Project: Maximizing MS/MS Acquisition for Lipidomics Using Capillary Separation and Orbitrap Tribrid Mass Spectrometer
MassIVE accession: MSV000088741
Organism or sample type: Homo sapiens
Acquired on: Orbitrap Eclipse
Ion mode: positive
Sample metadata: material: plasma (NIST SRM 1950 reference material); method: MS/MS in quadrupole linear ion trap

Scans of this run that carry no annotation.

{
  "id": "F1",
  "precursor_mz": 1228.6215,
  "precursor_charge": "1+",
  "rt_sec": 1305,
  "mz": [147.0800, 163.0070, 265.2620, 289.8370, 341.2700, 341.8271, 457.8370, 469.2620, 589.0310, 678.1760, 679.3390, 692.2891, 712.2520, 763.5390, 777.0050, 781.8831, 782.3050, 782.8630, 815.8000, 817.5720, 823.4271, 826.5380, 836.0800, 857.1641, 873.4000, 929.9620, 940.8490, 953.5510, 1100.6650, 1164.3710],
  "ab": [9, 9, 5, 8, 5, 16, 7, 20, 4, 5, 5, 5, 5, 5, 10, 4, 100, 6, 9, 10, 7, 6, 6, 9, 6, 7, 6, 4, 5, 12]
}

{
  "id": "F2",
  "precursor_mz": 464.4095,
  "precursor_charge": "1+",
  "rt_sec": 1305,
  "mz": [148.9230, 163.0890, 165.1100, 177.0750, 205.0810, 342.9380, 360.9400, 408.2721, 411.3750, 429.4450, 431.1450],
  "ab": [5, 5, 37, 5, 6, 4, 28, 10, 4, 100, 11]
}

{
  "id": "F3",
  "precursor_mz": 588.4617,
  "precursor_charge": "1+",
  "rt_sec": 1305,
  "mz": [71.0070, 88.1020, 95.0770, 124.9691, 142.0560, 142.9670, 163.1350, 165.0610, 166.0800, 191.1350, 219.1280, 226.1571, 233.1210, 384.2870, 429.4790, 430.4120, 525.1410, 533.2620, 553.4460, 572.4850],
  "ab": [5, 22, 6, 5, 100, 19, 9, 38, 14, 8, 4, 4, 4, 4, 21, 92, 4, 24, 8, 12]
}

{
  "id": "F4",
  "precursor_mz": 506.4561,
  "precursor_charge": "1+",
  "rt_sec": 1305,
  "mz": [59.9601, 60.9300, 68.9991, 71.0971, 81.0840, 83.0950, 85.0781, 87.9251, 109.1451, 123.0161, 125.0541, 164.9410, 184.1320, 209.1760, 236.9980, 242.9710, 258.8240, 270.9991, 315.1320, 359.1660, 385.1391, 395.1821, 411.1140, 429.1211, 430.3640, 430.7510, 451.2310, 471.1760, 471.6590, 489.5031],
  "ab": [57, 12, 5, 4, 5, 7, 5, 6, 9, 100, 5, 7, 7, 12, 10, 16, 5, 16, 11, 7, 6, 15, 8, 5, 9, 5, 48, 8, 4, 20]
}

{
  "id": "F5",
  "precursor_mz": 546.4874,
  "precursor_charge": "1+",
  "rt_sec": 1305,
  "mz": [68.9530, 82.9750, 100.0490, 101.1390, 104.1421, 123.0950, 151.0921, 183.9940, 210.0390, 227.2600, 488.2570, 511.4620, 529.4380],
  "ab": [4, 8, 100, 23, 12, 5, 5, 11, 12, 4, 7, 4, 7]
}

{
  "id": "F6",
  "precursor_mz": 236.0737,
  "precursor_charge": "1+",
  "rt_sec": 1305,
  "mz": [55.9041, 56.9711, 57.9791, 58.9770, 77.0700, 95.0411, 101.9310, 104.0380, 105.0750, 140.9460, 179.1320, 180.1010, 219.0090],
  "ab": [9, 29, 14, 6, 15, 45, 5, 15, 11, 50, 12, 31, 100]
}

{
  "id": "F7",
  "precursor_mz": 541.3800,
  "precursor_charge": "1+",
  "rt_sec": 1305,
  "mz": [341.3670, 429.2891, 485.3410],
  "ab": [5, 23, 100]
}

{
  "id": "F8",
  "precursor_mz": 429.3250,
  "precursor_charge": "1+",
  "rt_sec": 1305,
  "mz": [82.0630, 96.0140, 110.1100, 111.9080, 125.9340, 139.9620, 150.8100, 152.0470, 164.0580, 166.0520, 173.9140, 175.8140, 188.0210, 189.8140, 201.8890, 331.4050, 345.4000, 359.4160, 401.4680, 411.4910],
  "ab": [6, 9, 7, 7, 4, 7, 9, 13, 73, 100, 12, 33, 12, 15, 13, 9, 9, 8, 17, 9]
}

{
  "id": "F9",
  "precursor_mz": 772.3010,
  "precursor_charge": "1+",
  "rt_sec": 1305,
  "mz": [69.0270, 71.0721, 73.9161, 83.0860, 86.0021, 97.1020, 148.9711, 166.9691, 183.9980, 221.0450, 224.9560, 238.9981, 268.3310, 294.2540, 295.2640, 299.0651, 369.1260, 490.1690, 534.0291, 772.2950],
  "ab": [8, 5, 5, 11, 6, 12, 4, 4, 100, 11, 10, 10, 19, 12, 5, 11, 4, 55, 22, 8]
}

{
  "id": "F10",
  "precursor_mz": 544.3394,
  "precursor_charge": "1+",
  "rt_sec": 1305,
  "mz": [86.0101, 104.0190, 184.0251, 432.0690, 432.4140, 485.2850, 488.3980, 526.3740],
  "ab": [6, 56, 100, 14, 14, 10, 23, 14]
}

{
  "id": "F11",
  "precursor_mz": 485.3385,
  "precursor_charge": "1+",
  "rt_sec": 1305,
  "mz": [59.9580, 62.0150, 69.0001, 80.9590, 95.0940, 123.0131, 165.2001, 177.0900, 203.1490, 205.0720, 217.2050, 262.9711, 272.1880, 329.0960, 346.3260, 346.7830, 374.1490, 375.1031, 426.1320, 427.4180, 430.1800, 431.2170, 469.4870],
  "ab": [9, 6, 7, 5, 4, 5, 4, 5, 41, 13, 7, 5, 5, 4, 100, 8, 5, 32, 5, 4, 4, 30, 19]
}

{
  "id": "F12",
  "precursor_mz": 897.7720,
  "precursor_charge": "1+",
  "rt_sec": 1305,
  "mz": [87.1230, 109.0580, 135.0640, 184.1650, 184.8901, 207.9400, 214.0500, 231.2640, 255.0060, 281.2240, 298.9440, 338.8070, 372.9540, 438.2700, 449.3080, 449.7260, 450.1100, 450.4430, 451.0390, 451.4320, 451.7570, 464.0780, 467.9660, 469.3701, 519.6340, 524.4070, 589.7630, 636.4310, 642.7970, 650.5740, 656.6260, 685.9980, 713.6880, 715.6610, 814.4790, 897.7780],
  "ab": [13, 11, 10, 14, 22, 18, 22, 15, 13, 25, 11, 11, 10, 11, 31, 13, 28, 100, 12, 76, 26, 14, 10, 60, 22, 14, 13, 38, 14, 20, 14, 17, 10, 22, 17, 48]
}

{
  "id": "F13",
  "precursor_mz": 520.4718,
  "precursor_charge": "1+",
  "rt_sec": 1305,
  "mz": [74.0181, 75.0410, 86.0341, 104.0630, 105.0251, 109.0450, 163.0260, 165.0341, 166.0750, 177.1390, 184.0730, 185.0390, 191.0711, 258.0961, 412.2531, 429.4260, 430.3970, 465.2370, 503.3560],
  "ab": [99, 9, 6, 44, 15, 4, 5, 22, 13, 5, 74, 26, 4, 6, 5, 15, 100, 5, 14]
}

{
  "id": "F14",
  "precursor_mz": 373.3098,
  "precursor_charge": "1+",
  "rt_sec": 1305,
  "mz": [57.0121, 68.9711, 71.0390, 81.1130, 85.1130, 91.0450, 95.0961, 97.0400, 109.1370, 137.0501, 149.0520, 150.0930, 163.1371, 163.9940, 165.1070, 166.0031, 173.1410, 175.0291, 176.0240, 177.0771, 178.1051, 187.0790, 188.0291, 191.0741, 192.0551, 201.0890, 202.1510, 205.0790, 206.0770, 213.2240, 219.0551, 220.0411, 288.0150, 318.2570, 346.2740, 356.3420],
  "ab": [14, 7, 8, 7, 6, 6, 5, 6, 6, 6, 14, 10, 16, 15, 100, 65, 6, 10, 6, 15, 12, 5, 5, 17, 21, 7, 6, 16, 16, 8, 5, 13, 7, 22, 7, 16]
}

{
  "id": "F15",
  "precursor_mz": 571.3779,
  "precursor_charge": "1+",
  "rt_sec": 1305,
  "mz": [68.9920, 71.0300, 80.9710, 81.9560, 84.0601, 85.0481, 89.0540, 95.0140, 109.1071, 110.1410, 111.1190, 123.0821, 125.0250, 133.0951, 183.8250, 225.2031, 313.3840, 347.1180, 365.0481, 403.2470, 417.9130, 418.2500, 431.2210, 434.9030, 444.2070, 444.5201, 459.1990, 460.2920, 461.4070, 469.3831, 486.3670, 487.2920, 515.4430, 517.8831, 543.4460, 553.2921],
  "ab": [11, 9, 12, 7, 7, 10, 15, 20, 10, 7, 9, 6, 86, 14, 6, 8, 7, 11, 9, 16, 8, 41, 12, 7, 30, 6, 28, 35, 42, 100, 24, 58, 85, 7, 62, 7]
}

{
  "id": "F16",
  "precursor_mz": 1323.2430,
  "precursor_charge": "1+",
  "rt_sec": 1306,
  "mz": [123.1360, 126.1140, 140.1660, 154.0100, 168.1920, 206.9550, 207.2590, 224.1490, 241.3030, 737.3511, 845.8400, 971.4750],
  "ab": [5, 15, 14, 8, 6, 6, 7, 100, 8, 4, 4, 5]
}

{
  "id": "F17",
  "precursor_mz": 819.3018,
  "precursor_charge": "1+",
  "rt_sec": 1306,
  "mz": [82.8980, 86.0770, 124.1561, 151.0680, 162.0680, 168.0560, 182.2030, 184.0101, 222.0420, 244.9870, 246.0351, 263.1320, 264.0391, 282.1770, 296.1640, 386.8871, 409.9921, 470.4360, 607.4971, 637.4950, 664.4620, 761.4250],
  "ab": [8, 11, 8, 4, 4, 5, 4, 100, 4, 6, 7, 8, 6, 10, 5, 6, 6, 5, 9, 12, 5, 4]
}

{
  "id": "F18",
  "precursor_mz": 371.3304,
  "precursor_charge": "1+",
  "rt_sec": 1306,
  "mz": [54.9770, 56.9910, 71.0390, 73.0591, 82.9870, 91.1011, 101.1070, 111.0061, 129.0150, 147.0831, 149.0401, 150.9970, 163.0530, 167.0110, 168.9861, 175.1120, 189.1470, 203.0860, 268.8831, 285.0630, 299.1150, 301.0370, 315.1511, 355.0091],
  "ab": [5, 23, 25, 27, 6, 25, 52, 80, 100, 46, 11, 7, 6, 6, 4, 53, 13, 5, 7, 42, 5, 12, 5, 17]
}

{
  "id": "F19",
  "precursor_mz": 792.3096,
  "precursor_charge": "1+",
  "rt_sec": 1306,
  "mz": [184.0820, 267.1910, 268.2090, 310.2930, 311.3021, 733.5300],
  "ab": [29, 61, 100, 13, 21, 6]
}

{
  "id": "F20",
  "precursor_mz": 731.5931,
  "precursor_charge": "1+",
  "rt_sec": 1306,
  "mz": [68.9060, 71.0231, 76.0510, 95.0140, 97.0671, 133.0360, 160.8861, 175.1760, 182.9750, 183.9771, 184.9221, 186.1140, 201.1610, 213.1401, 245.1760, 264.1300, 285.1561, 321.3051, 329.1411, 339.1540, 348.3690, 414.2831, 414.7910, 454.3310, 454.8141, 469.1511, 549.8720, 632.2550, 673.8130, 675.6880, 713.5870],
  "ab": [6, 6, 8, 7, 8, 4, 10, 6, 5, 85, 10, 10, 11, 7, 4, 6, 11, 6, 5, 41, 6, 100, 15, 5, 5, 8, 4, 7, 6, 4, 5]
}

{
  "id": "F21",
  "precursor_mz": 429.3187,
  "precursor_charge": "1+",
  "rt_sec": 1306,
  "mz": [85.8940, 86.9340, 96.9000, 97.8800, 112.0460, 150.0460, 150.8500, 233.2130, 234.2640, 247.2900, 248.3111, 261.2500, 262.2851, 275.3450, 276.3141, 289.3000, 290.2760, 303.3650, 304.3391, 318.3590, 332.3260, 346.3360, 360.3830, 374.4470, 402.4320, 412.4780],
  "ab": [74, 31, 30, 38, 30, 38, 43, 72, 75, 39, 47, 32, 43, 32, 50, 31, 60, 31, 60, 45, 34, 34, 37, 47, 100, 61]
}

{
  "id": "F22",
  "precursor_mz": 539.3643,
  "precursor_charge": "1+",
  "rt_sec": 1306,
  "mz": [299.0670, 300.0441, 301.9531, 417.9761, 427.2520, 483.3070, 521.4200],
  "ab": [5, 6, 5, 5, 91, 100, 7]
}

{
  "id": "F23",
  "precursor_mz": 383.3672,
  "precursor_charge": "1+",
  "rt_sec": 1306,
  "mz": [54.9551, 56.9911, 66.9750, 69.0461, 71.0110, 81.0670, 85.1120, 95.1140, 97.1200, 111.1210, 113.1351, 121.1140, 123.1251, 133.0441, 135.1091, 137.0980, 145.1130, 147.1530, 149.0571, 151.1430, 159.1200, 173.1931, 177.0930, 187.1440, 197.0241, 213.0141, 215.1441, 249.2901, 267.2231, 271.2400, 285.2000, 326.9850, 327.3040, 355.3380, 355.8630, 365.1940],
  "ab": [5, 68, 19, 14, 48, 18, 39, 34, 17, 10, 12, 6, 14, 6, 5, 7, 13, 4, 4, 4, 52, 100, 12, 44, 6, 7, 6, 5, 10, 6, 6, 12, 10, 7, 18, 6]
}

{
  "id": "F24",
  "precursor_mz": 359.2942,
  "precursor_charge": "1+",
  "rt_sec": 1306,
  "mz": [54.9571, 56.9921, 58.0241, 68.9790, 70.9840, 80.9810, 82.0320, 82.9920, 85.1130, 95.0570, 97.1001, 99.0650, 100.0020, 101.0510, 102.1250, 109.0810, 142.1510, 149.0790, 150.1011, 163.0271, 164.0310, 165.0150, 166.0630, 174.9561, 176.1021, 177.0720, 178.1010, 190.9601, 192.1871, 202.0391, 205.1100, 206.2470, 228.9991, 276.2301, 304.1721, 342.4010],
  "ab": [10, 21, 9, 9, 17, 13, 8, 8, 11, 12, 9, 20, 11, 10, 8, 12, 13, 19, 17, 44, 11, 100, 61, 11, 8, 13, 8, 23, 14, 11, 8, 18, 8, 10, 12, 23]
}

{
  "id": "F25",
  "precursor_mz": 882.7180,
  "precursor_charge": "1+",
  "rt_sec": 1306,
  "mz": [102.0860, 149.0510, 183.9710, 202.0951, 222.0560, 243.0490, 282.8430, 285.2170, 298.2321, 329.1880, 429.2711, 435.8201, 440.0040, 470.2800, 498.9900, 499.3090, 581.4290, 622.4640],
  "ab": [5, 11, 100, 6, 6, 5, 8, 7, 4, 5, 15, 4, 5, 9, 6, 5, 5, 5]
}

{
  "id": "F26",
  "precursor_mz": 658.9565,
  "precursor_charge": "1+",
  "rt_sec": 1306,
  "mz": [97.0610, 138.0180, 339.0201, 368.9791, 382.0251, 396.8741, 409.3650, 409.8061, 410.1730, 424.2860, 424.7341, 425.3201, 425.9151, 438.7000, 451.7661, 465.8870, 466.6930, 481.0560, 485.1620, 493.9171, 507.5380, 508.0100, 508.3260, 509.0020, 519.8480, 523.0861, 535.9230, 536.3500, 544.8691, 549.8810, 567.7410, 574.8080, 617.8700, 618.4401, 623.9010, 632.2040],
  "ab": [8, 6, 8, 8, 8, 11, 9, 60, 8, 16, 11, 9, 6, 13, 63, 8, 28, 6, 6, 91, 8, 6, 8, 77, 6, 21, 100, 25, 7, 9, 6, 8, 78, 11, 8, 12]
}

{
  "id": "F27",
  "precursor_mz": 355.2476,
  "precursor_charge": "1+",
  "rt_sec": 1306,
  "mz": [57.0220, 66.9560, 68.9680, 70.9930, 73.0311, 80.9921, 85.0560, 91.0340, 95.0780, 97.0470, 109.1250, 121.0241, 132.9960, 147.0831, 149.0560, 159.1200, 161.1061, 165.1080, 173.1270, 174.9871, 187.0550, 201.0450, 221.0391, 231.1880, 242.9740, 249.2271, 267.1310, 268.9571, 277.2130, 284.9601, 299.1251, 337.2901],
  "ab": [25, 5, 5, 9, 77, 4, 11, 54, 12, 7, 7, 5, 5, 4, 8, 4, 5, 5, 5, 8, 22, 7, 5, 7, 6, 17, 12, 15, 5, 100, 9, 9]
}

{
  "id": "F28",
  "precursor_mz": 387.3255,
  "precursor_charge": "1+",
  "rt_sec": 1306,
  "mz": [56.9480, 73.0780, 81.0100, 83.0131, 91.1050, 92.9911, 95.0070, 109.1170, 123.1111, 135.1020, 149.0551, 150.9470, 163.1060, 165.0970, 167.0211, 175.1850, 177.1451, 191.0401, 193.0481, 205.1490, 219.0810, 221.0990, 222.9940, 224.9890, 226.0371, 227.0010, 229.0550, 239.1420, 240.8090, 241.1751, 274.9241, 298.1850, 301.0790, 331.1940, 359.3540, 369.3971],
  "ab": [19, 11, 11, 7, 7, 6, 8, 8, 7, 7, 36, 8, 14, 100, 8, 15, 31, 22, 6, 21, 11, 7, 12, 28, 11, 37, 14, 11, 6, 6, 8, 8, 9, 29, 11, 14]
}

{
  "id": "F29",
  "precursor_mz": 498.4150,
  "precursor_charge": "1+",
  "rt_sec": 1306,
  "mz": [56.9670, 57.9160, 67.0260, 71.0700, 72.0850, 78.9210, 80.9880, 82.0210, 85.0280, 94.9771, 96.9890, 102.1270, 104.0731, 105.0810, 109.0270, 111.0741, 138.0371, 159.0630, 184.0211, 185.0010, 186.0740, 187.0350, 211.8771, 214.0750, 313.3791, 342.1120, 368.1570, 417.4001, 420.7630, 442.2500, 445.4070, 463.4351, 480.3221, 480.8990, 481.3200, 485.1550],
  "ab": [11, 13, 5, 9, 6, 6, 27, 4, 5, 9, 8, 8, 66, 28, 12, 6, 28, 4, 100, 35, 31, 4, 4, 7, 8, 4, 4, 8, 4, 8, 20, 23, 17, 9, 5, 4]
}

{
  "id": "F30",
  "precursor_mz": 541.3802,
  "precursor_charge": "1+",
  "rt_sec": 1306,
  "mz": [429.2620, 430.3030, 485.4040, 486.3860],
  "ab": [5, 22, 17, 100]
}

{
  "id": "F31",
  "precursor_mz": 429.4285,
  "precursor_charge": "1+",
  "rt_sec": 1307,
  "mz": [70.0070, 72.0680, 82.0740, 95.9430, 151.9020, 163.8600, 165.8070, 275.3170, 289.3610, 303.3401, 331.3920, 345.3720, 359.4300, 401.4790, 411.4890],
  "ab": [5, 15, 6, 7, 10, 66, 100, 14, 16, 16, 8, 7, 7, 16, 9]
}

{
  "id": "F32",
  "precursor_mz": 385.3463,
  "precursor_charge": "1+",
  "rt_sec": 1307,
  "mz": [56.9990, 70.9871, 73.0070, 91.0020, 95.1060, 99.0191, 101.9820, 109.1430, 111.0751, 123.1290, 133.1190, 149.0070, 159.0741, 167.0110, 175.0590, 189.0440, 221.1570, 225.0970, 227.0251, 238.9720, 285.1811, 295.0720, 299.1420, 313.1250, 367.3210, 385.3420],
  "ab": [6, 5, 17, 15, 4, 13, 5, 5, 5, 6, 5, 20, 5, 17, 4, 4, 34, 100, 17, 49, 4, 17, 21, 4, 11, 65]
}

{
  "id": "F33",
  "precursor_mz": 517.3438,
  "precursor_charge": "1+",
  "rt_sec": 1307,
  "mz": [102.1000, 119.1250, 202.0951, 221.0300, 225.0121, 239.0611, 363.2280, 384.6930, 405.2550, 418.8960, 419.3181, 460.2910, 461.3420, 475.3670, 499.3040],
  "ab": [11, 4, 5, 12, 10, 11, 7, 5, 19, 4, 100, 6, 24, 68, 6]
}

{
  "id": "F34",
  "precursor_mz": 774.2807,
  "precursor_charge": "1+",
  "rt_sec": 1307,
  "mz": [95.0970, 184.0070, 267.2850, 268.2180, 311.2280, 425.7170, 467.8091, 509.9410, 513.6110, 578.0721, 592.5521, 714.9141],
  "ab": [5, 16, 75, 100, 21, 4, 10, 7, 9, 5, 6, 6]
}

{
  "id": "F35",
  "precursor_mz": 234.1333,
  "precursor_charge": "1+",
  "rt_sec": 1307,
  "mz": [54.9330, 56.9260, 68.9160, 71.0170, 83.0210, 84.9830, 88.9930, 94.9970, 96.0791, 99.1350, 101.0890, 111.1490, 122.1430, 128.9410, 146.9970, 154.9930, 166.1271, 173.1071, 177.9921, 183.0560, 198.9890, 216.1510, 217.0390],
  "ab": [19, 11, 5, 10, 16, 5, 9, 4, 5, 10, 11, 59, 8, 16, 7, 87, 4, 96, 7, 5, 21, 8, 100]
}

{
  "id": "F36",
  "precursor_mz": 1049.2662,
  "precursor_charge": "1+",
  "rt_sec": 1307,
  "mz": [165.0821, 189.0510, 374.6790, 385.0020, 414.0911, 425.9501, 429.2480, 430.3900, 468.8440, 489.3611, 494.9601, 495.8400, 510.7451, 511.8780, 525.9110, 527.0150, 531.0110, 537.8051, 538.2681, 552.8890, 576.6940, 589.1750, 618.6950, 619.0450, 619.8260, 644.4180, 661.4090, 671.2070, 711.9410, 807.3580, 845.7500, 846.2040, 877.4720, 878.4590, 888.9190, 952.5180],
  "ab": [44, 19, 17, 11, 15, 11, 88, 16, 15, 15, 13, 14, 29, 13, 11, 11, 13, 50, 39, 13, 14, 11, 30, 23, 100, 12, 16, 19, 18, 24, 11, 22, 14, 13, 13, 14]
}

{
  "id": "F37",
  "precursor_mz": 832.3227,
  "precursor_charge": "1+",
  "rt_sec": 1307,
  "mz": [86.1230, 184.0450, 184.9620, 221.0590, 224.9630, 238.9760, 298.9490, 355.0990],
  "ab": [6, 100, 7, 5, 5, 4, 13, 33]
}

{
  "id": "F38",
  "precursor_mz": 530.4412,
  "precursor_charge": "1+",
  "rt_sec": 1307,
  "mz": [56.9490, 81.0441, 119.1080, 127.0590, 128.0940, 183.9660, 184.9950, 307.1450, 363.1220, 369.3140, 370.3321, 370.8971, 419.2360, 475.3190, 513.5800],
  "ab": [5, 7, 8, 17, 6, 11, 6, 5, 19, 55, 100, 4, 14, 5, 12]
}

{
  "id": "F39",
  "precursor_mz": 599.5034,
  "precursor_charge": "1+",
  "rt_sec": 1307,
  "mz": [67.0330, 68.9780, 81.0490, 83.0661, 93.0210, 95.0790, 104.9570, 109.0660, 119.1211, 121.0370, 123.0670, 131.0691, 133.0891, 135.1811, 146.8911, 149.0740, 163.0961, 172.9690, 216.1030, 245.2311, 262.9450, 263.3070, 319.1151, 321.2350, 337.3040, 339.2830, 347.2901, 385.2350, 431.1271, 469.1051, 487.0280, 487.4060, 525.5390, 528.1591, 543.4430, 581.7740],
  "ab": [59, 24, 100, 23, 15, 61, 14, 48, 13, 40, 50, 12, 17, 25, 18, 30, 27, 13, 22, 15, 16, 35, 14, 31, 11, 20, 11, 15, 13, 13, 23, 56, 13, 11, 60, 15]
}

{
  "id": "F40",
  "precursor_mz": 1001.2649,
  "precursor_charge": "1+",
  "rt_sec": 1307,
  "mz": [164.9341, 189.1160, 202.9400, 305.8401, 349.0820, 352.8980, 354.7840, 355.1190, 356.6571, 372.2670, 382.7140, 398.7030, 399.1901, 423.9780, 424.4301, 429.0861, 439.8300, 440.8680, 466.9331, 467.2900, 483.1090, 502.7230, 508.9711, 513.6990, 524.9791, 532.3660, 556.6210, 620.7510, 659.5450, 688.1930, 694.7550, 755.7910, 757.0861, 769.1611, 901.7531, 917.2600],
  "ab": [23, 19, 9, 11, 13, 13, 23, 11, 10, 10, 100, 26, 10, 10, 13, 23, 15, 9, 43, 14, 21, 9, 25, 9, 29, 9, 13, 10, 9, 12, 9, 17, 13, 17, 11, 9]
}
